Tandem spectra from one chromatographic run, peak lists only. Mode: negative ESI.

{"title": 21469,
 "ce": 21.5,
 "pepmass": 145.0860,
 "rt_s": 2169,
 "mz": [57.0396, 61.8861, 81.0333, 83.0488, 99.0802, 99.9248, 100.9323, 101.0594, 115.9194, 116.9196, 145.0859],
 "intensity": [4, 4, 5, 51, 21, 5, 49, 44, 100, 11, 35]}

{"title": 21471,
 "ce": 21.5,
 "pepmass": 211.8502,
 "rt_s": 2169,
 "mz": [167.1069, 179.8585, 180.8584, 211.8486],
 "intensity": [4, 100, 38, 14]}

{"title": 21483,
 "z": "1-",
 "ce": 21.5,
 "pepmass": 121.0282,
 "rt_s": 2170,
 "mz": [50.9512, 69.7909, 69.7951, 97.2650, 104.7408, 114.1315, 121.0282],
 "intensity": [3, 10, 26, 3, 3, 3, 100]}

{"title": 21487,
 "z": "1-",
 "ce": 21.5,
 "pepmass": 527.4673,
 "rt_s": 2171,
 "mz": [93.0164, 112.9843, 199.8505, 212.9107, 241.9129, 288.3250, 371.2159, 418.7476, 435.4205, 456.5360, 527.4666],
 "intensity": [2, 3, 2, 3, 3, 1, 1, 1, 3, 1, 100]}

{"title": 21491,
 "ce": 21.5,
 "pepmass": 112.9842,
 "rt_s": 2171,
 "mz": [68.9943, 112.9843],
 "intensity": [100, 9]}

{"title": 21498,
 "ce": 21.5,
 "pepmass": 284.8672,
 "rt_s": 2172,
 "mz": [112.9843, 158.8897, 252.8771, 284.8666],
 "intensity": [5, 11, 100, 4]}

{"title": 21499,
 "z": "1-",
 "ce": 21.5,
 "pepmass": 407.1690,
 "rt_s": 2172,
 "mz": [68.9943, 71.8843, 101.0107, 103.9109, 112.9843, 174.0888, 348.2153, 390.1290],
 "intensity": [8, 5, 5, 5, 100, 6, 6, 6]}

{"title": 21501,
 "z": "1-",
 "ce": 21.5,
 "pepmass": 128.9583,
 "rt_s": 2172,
 "mz": [64.0441, 79.9737, 85.0279],
 "intensity": [32, 36, 100]}

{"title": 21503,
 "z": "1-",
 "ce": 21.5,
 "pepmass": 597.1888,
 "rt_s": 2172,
 "mz": [91.0203, 100.9323, 115.9193, 133.0683, 158.9744, 170.1122],
 "intensity": [12, 14, 46, 9, 100, 7]}

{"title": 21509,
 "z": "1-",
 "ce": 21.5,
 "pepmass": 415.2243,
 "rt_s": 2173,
 "mz": [123.8843, 197.9789, 307.8248, 353.6968],
 "intensity": [70, 100, 72, 64]}

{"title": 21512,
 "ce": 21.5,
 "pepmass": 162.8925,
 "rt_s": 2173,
 "mz": [71.0121, 91.0207, 118.9911, 119.0125, 119.0490, 162.8926],
 "intensity": [1, 2, 7, 1, 3, 100]}

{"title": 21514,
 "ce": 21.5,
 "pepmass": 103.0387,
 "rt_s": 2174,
 "mz": [57.0331, 59.0487, 61.9869, 68.0852, 103.0388],
 "intensity": [100, 20, 8, 4, 18]}

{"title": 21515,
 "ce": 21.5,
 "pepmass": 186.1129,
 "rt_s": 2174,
 "mz": [88.9793, 99.9243, 112.9840, 125.0959, 126.0095, 142.8970, 158.8922, 186.1127],
 "intensity": [3, 3, 3, 57, 3, 21, 27, 100]}

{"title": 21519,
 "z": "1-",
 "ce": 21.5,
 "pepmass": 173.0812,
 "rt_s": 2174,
 "mz": [57.0331, 59.0123, 76.9570, 78.9530, 99.9243, 111.0802, 112.9842, 127.1117, 129.0547, 129.0906, 155.8852, 156.8940, 173.0811],
 "intensity": [6, 9, 4, 11, 5, 43, 12, 6, 5, 9, 6, 7, 100]}

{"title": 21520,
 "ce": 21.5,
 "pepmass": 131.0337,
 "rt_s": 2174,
 "mz": [85.0645, 87.0437, 103.0129, 113.9247, 131.0339],
 "intensity": [36, 100, 17, 26, 40]}

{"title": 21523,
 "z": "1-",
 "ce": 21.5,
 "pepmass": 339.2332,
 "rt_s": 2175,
 "mz": [163.1116, 339.2331],
 "intensity": [4, 100]}

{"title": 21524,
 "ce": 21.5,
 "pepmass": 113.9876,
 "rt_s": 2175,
 "mz": [57.0330, 59.0488, 68.9943, 69.9976, 113.9876],
 "intensity": [5, 6, 100, 90, 20]}

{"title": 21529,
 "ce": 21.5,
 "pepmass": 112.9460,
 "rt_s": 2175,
 "mz": [68.9943],
 "intensity": [100]}

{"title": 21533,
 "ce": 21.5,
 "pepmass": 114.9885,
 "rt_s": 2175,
 "mz": [68.9943, 69.0109, 69.0151, 69.9976, 71.0124, 97.9301, 99.9244, 114.9885],
 "intensity": [100, 83, 15, 4, 5, 5, 25, 12]}

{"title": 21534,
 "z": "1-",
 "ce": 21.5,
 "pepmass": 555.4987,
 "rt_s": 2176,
 "mz": [91.0205, 133.0678, 463.4519, 555.4980],
 "intensity": [1, 2, 4, 100]}

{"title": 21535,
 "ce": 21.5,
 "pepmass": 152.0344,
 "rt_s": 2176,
 "mz": [108.0443, 122.0358, 152.0343],
 "intensity": [4, 3, 100]}

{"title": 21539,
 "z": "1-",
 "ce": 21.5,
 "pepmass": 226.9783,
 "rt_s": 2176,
 "mz": [68.9942, 69.0168, 112.9843],
 "intensity": [7, 5, 100]}

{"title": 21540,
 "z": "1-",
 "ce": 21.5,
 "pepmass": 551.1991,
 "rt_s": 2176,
 "mz": [68.9943, 112.9843],
 "intensity": [10, 100]}

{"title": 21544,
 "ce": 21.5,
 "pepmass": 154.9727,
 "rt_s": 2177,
 "mz": [58.9900, 60.9856, 68.9943, 112.9843],
 "intensity": [11, 29, 18, 100]}

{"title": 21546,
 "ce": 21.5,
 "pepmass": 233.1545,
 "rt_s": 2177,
 "mz": [70.9816, 83.0488, 91.9416, 100.9243, 112.9843, 118.0900, 120.0805, 137.0031, 138.9989, 144.9512, 157.8846, 158.8830, 158.8924, 159.8930, 176.9420, 188.9421, 189.9402, 200.8664, 200.9397, 201.8652, 201.9404, 233.1523],
 "intensity": [6, 2, 1, 2, 8, 1, 1, 2, 27, 2, 5, 2, 6, 8, 2, 7, 1, 5, 23, 2, 19, 100]}

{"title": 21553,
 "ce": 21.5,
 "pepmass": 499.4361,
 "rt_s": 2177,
 "mz": [93.0163, 112.9842, 212.2691, 255.2324, 407.3903, 499.4351],
 "intensity": [3, 8, 2, 2, 4, 100]}

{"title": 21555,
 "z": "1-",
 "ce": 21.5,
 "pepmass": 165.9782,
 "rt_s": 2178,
 "mz": [57.9745, 134.0058, 165.9781],
 "intensity": [1, 1, 100]}

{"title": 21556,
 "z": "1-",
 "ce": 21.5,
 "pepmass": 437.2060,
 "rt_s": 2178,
 "mz": [68.9943, 112.9842],
 "intensity": [9, 100]}

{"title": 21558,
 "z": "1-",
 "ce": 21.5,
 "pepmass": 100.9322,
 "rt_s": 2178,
 "mz": [57.0329, 69.9941, 70.0244, 100.9321],
 "intensity": [4, 3, 3, 100]}

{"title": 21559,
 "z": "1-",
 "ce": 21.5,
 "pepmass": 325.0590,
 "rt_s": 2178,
 "mz": [162.0247, 163.0324, 202.8096, 207.0440, 325.0589],
 "intensity": [30, 15, 1, 1, 100]}

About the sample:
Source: Solanum lycopersicum
Instrument: Thermo Q Exactive Plus Orbitrap
Sample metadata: treatment: control (no waterlogging); extract: isopropanol/chloroform/methanol lipid extraction; material: roots; strain: Moneymaker; method: C30 reversed phase, negative mode; chromatography: Reversed phase; Thermo Accucore C30 (150 x 2.1mm,2.6um)
Study: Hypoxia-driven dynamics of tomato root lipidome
